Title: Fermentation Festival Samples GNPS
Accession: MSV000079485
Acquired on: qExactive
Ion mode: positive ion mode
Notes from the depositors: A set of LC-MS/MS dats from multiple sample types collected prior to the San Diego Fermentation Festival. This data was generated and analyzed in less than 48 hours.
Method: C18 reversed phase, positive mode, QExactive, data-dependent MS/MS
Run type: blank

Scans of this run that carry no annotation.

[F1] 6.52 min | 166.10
msms = {124.087: 999, 166.097: 501, 142.967: 244, 138.081: 175, 125.071: 101, 142.978: 86}

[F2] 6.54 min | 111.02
msms = {111.081: 999, 111.092: 896, 111.044: 814, 111.056: 169, 111.068: 146}

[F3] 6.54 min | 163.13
msms = {139.982: 999, 116.966: 204, 105.034: 147, 145.065: 77, 107.070: 51}

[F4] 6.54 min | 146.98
msms = {123.964: 999, 124.015: 145, 105.954: 139, 146.980: 45}

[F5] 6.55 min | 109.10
msms = {109.101: 999, 107.086: 30}

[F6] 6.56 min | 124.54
msms = {107.061: 999, 107.086: 345, 104.132: 249, 116.121: 219}

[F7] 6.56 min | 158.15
msms = {158.154: 999, 102.092: 211, 125.003: 173, 106.992: 147}

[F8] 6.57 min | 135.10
msms = {107.086: 999, 107.049: 357, 105.070: 126, 129.962: 90}

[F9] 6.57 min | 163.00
msms = {139.982: 999, 116.966: 216, 105.034: 149, 145.065: 88, 117.070: 45, 107.071: 44}

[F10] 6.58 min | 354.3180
msms = {131.089: 999, 117.073: 926, 313.292: 265, 147.083: 208, 135.084: 204, 149.099: 176, 121.068: 146, 107.053: 142, 145.104: 124, 331.303: 117, 295.282: 97, 163.115: 79, 111.117: 76, 113.078: 62}

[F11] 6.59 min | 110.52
msms = {102.957: 999}

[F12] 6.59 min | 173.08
msms = {173.078: 999, 150.014: 477, 122.019: 263, 149.940: 206, 131.930: 150, 132.003: 138, 111.044: 23, 131.085: 21}

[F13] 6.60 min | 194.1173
msms = {194.117: 999, 135.044: 351, 170.973: 159, 141.970: 111, 136.112: 54, 107.049: 47, 142.978: 47, 174.127: 17, 156.958: 14}

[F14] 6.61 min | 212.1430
msms = {212.143: 999, 181.101: 302, 120.081: 264, 148.914: 62}

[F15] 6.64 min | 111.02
msms = {102.957: 999}

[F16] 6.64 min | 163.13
msms = {139.982: 999, 116.966: 261, 105.034: 195, 145.065: 109, 107.070: 56}

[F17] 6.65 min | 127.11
msms = {109.101: 999, 127.112: 217, 109.065: 183}

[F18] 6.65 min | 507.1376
msms = {123.024: 999, 507.138: 306, 411.103: 211}

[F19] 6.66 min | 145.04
msms = {121.966: 999, 103.956: 155, 122.019: 124}

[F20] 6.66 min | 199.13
msms = {111.117: 999, 199.130: 621, 100.076: 278, 158.153: 78, 106.992: 63, 125.003: 51, 163.149: 46}

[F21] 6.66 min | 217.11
msms = {173.081: 999, 155.070: 921, 111.044: 576, 129.070: 387, 101.060: 97, 199.096: 62, 147.080: 41}

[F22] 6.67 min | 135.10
msms = {107.086: 999, 107.049: 492, 115.883: 95}

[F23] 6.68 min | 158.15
msms = {158.154: 999, 102.092: 256, 125.003: 108, 106.992: 98, 130.903: 16}

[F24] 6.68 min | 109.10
msms = {109.101: 999, 107.086: 31, 106.113: 28}

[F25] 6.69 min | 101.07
msms = {101.079: 999, 101.071: 816, 101.060: 607}

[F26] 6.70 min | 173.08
msms = {173.078: 999, 150.014: 679, 122.019: 312, 132.004: 165, 149.940: 149, 131.930: 142, 109.102: 30, 155.070: 28}

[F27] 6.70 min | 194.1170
msms = {194.117: 999, 135.044: 318, 170.973: 137, 141.971: 100, 136.112: 48, 142.978: 46, 107.049: 26, 147.957: 18, 111.969: 18, 156.956: 17, 153.127: 16, 118.954: 16}

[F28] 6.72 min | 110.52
msms = {110.072: 999, 110.060: 839}

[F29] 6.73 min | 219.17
msms = {177.127: 999, 141.000: 740, 123.024: 727, 203.143: 404, 177.091: 173, 191.058: 168, 189.043: 51, 119.085: 50, 154.941: 49, 121.101: 43, 154.045: 43, 183.184: 42, 151.073: 42}

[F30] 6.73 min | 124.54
msms = {107.061: 999, 107.085: 295, 104.855: 234}

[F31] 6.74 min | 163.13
msms = {139.982: 999, 116.966: 199, 105.034: 186, 145.065: 153, 107.071: 72, 117.070: 47}

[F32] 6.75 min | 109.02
msms = {107.086: 999, 103.903: 738}

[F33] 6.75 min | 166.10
msms = {124.087: 999, 166.097: 426, 142.967: 176, 138.081: 148, 142.978: 73, 125.071: 73}

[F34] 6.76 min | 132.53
msms = {117.960: 999, 105.070: 366, 118.967: 232, 122.019: 193, 115.964: 82, 101.012: 65, 100.014: 53}

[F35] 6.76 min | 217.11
msms = {155.070: 999, 173.081: 967, 111.044: 579, 129.070: 468, 147.080: 103, 199.096: 87, 129.055: 84, 101.060: 75, 209.886: 45, 130.032: 42}

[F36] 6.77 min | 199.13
msms = {199.130: 999, 111.117: 920, 100.076: 351, 158.154: 235, 125.002: 79, 123.117: 64, 193.961: 48, 121.101: 46}

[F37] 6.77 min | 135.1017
msms = {107.086: 999, 107.049: 243}

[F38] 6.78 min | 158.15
msms = {158.154: 999, 102.092: 250, 125.003: 109, 106.992: 102, 119.991: 15, 120.895: 15}

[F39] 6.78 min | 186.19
msms = {116.107: 999, 130.123: 842, 123.117: 623, 163.115: 622, 122.050: 493}

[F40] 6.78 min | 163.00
msms = {139.982: 999, 105.034: 284, 116.966: 198, 145.064: 154, 135.081: 57, 107.070: 52}

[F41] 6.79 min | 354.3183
msms = {131.089: 999, 117.073: 903, 313.291: 233, 147.083: 188, 135.084: 182, 145.104: 170, 107.052: 156, 149.099: 131, 121.068: 126, 331.302: 117, 111.117: 81, 295.282: 74, 113.078: 73, 163.114: 67}

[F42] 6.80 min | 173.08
msms = {173.078: 999, 150.014: 478, 149.940: 235, 131.930: 204, 132.004: 154, 122.019: 152, 109.101: 29, 138.090: 26, 155.071: 24}

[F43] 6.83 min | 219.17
msms = {123.024: 999, 141.000: 802, 203.143: 648, 177.128: 637, 177.091: 128, 191.059: 113, 133.017: 88, 119.086: 78, 161.132: 62, 104.945: 52}

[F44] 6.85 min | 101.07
msms = {101.071: 999, 101.079: 841, 101.060: 629}

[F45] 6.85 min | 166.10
msms = {124.087: 999, 166.097: 555, 138.081: 183, 142.967: 143, 125.071: 102, 142.978: 69}

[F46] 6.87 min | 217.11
msms = {155.070: 999, 173.081: 986, 111.044: 494, 129.069: 315, 129.055: 74, 143.085: 66, 101.060: 64, 199.095: 50, 130.033: 47}

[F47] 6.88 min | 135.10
msms = {107.086: 999, 107.049: 451, 110.924: 78, 109.043: 76}

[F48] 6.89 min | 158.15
msms = {158.154: 999, 102.092: 222, 106.992: 108, 125.002: 91, 129.968: 21}

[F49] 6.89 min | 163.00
msms = {139.982: 999, 116.966: 288, 105.034: 280, 145.064: 204, 123.080: 76, 121.065: 61, 117.070: 43, 135.081: 40}

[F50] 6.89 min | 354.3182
msms = {131.089: 999, 117.073: 814, 313.291: 262, 147.083: 224, 135.084: 206, 145.104: 170, 107.053: 157, 331.303: 145, 121.068: 143, 149.099: 119, 113.078: 85, 163.115: 70, 295.280: 69, 111.117: 64, 103.058: 42, 159.120: 41}

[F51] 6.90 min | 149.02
msms = {149.023: 999, 121.029: 151, 131.049: 44, 105.033: 30, 121.040: 23, 111.044: 13, 105.039: 12, 121.101: 10, 103.054: 7}

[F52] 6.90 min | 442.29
msms = {107.049: 999, 191.106: 337, 229.086: 318, 163.111: 308, 247.169: 211, 285.149: 129, 219.174: 44, 201.091: 43}

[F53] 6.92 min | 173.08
msms = {173.078: 999, 149.941: 250, 150.014: 239, 131.930: 224, 122.019: 118, 132.003: 49, 155.070: 38, 110.134: 22, 105.000: 20}

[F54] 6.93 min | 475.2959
msms = {307.109: 999, 363.171: 863, 251.046: 412, 171.014: 82}

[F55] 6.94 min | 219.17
msms = {219.174: 999, 123.024: 126, 141.000: 118, 203.142: 111, 177.127: 53, 177.091: 45, 191.058: 20, 164.084: 14, 209.069: 14, 119.086: 11, 145.100: 10, 177.191: 10}

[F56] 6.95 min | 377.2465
msms = {313.204: 999, 331.215: 508, 295.193: 149}

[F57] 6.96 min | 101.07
msms = {101.071: 999, 101.079: 918, 101.060: 604}

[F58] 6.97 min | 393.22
msms = {329.177: 999, 347.187: 614, 149.023: 564, 150.027: 558, 309.150: 268, 151.028: 235, 327.161: 170, 307.135: 80, 311.168: 56, 270.902: 46, 184.073: 42}

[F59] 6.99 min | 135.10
msms = {107.086: 999, 107.050: 375, 104.075: 70}

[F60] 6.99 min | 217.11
msms = {173.081: 999, 155.070: 812, 111.044: 488, 129.070: 330, 129.055: 143, 147.080: 72, 199.096: 66, 101.060: 61, 123.024: 59, 189.128: 52, 137.012: 43}

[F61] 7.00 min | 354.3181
msms = {131.089: 999, 117.073: 889, 313.292: 267, 135.084: 201, 147.083: 191, 145.104: 167, 121.068: 152, 107.053: 149, 149.099: 132, 331.302: 121, 163.114: 89, 113.078: 72, 295.280: 70, 111.117: 48}

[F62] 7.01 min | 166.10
msms = {124.087: 999, 166.097: 505, 138.081: 137, 142.967: 130, 125.071: 106, 115.964: 90}

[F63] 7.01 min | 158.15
msms = {158.154: 999, 102.092: 222, 125.003: 84, 106.992: 66, 115.964: 19}
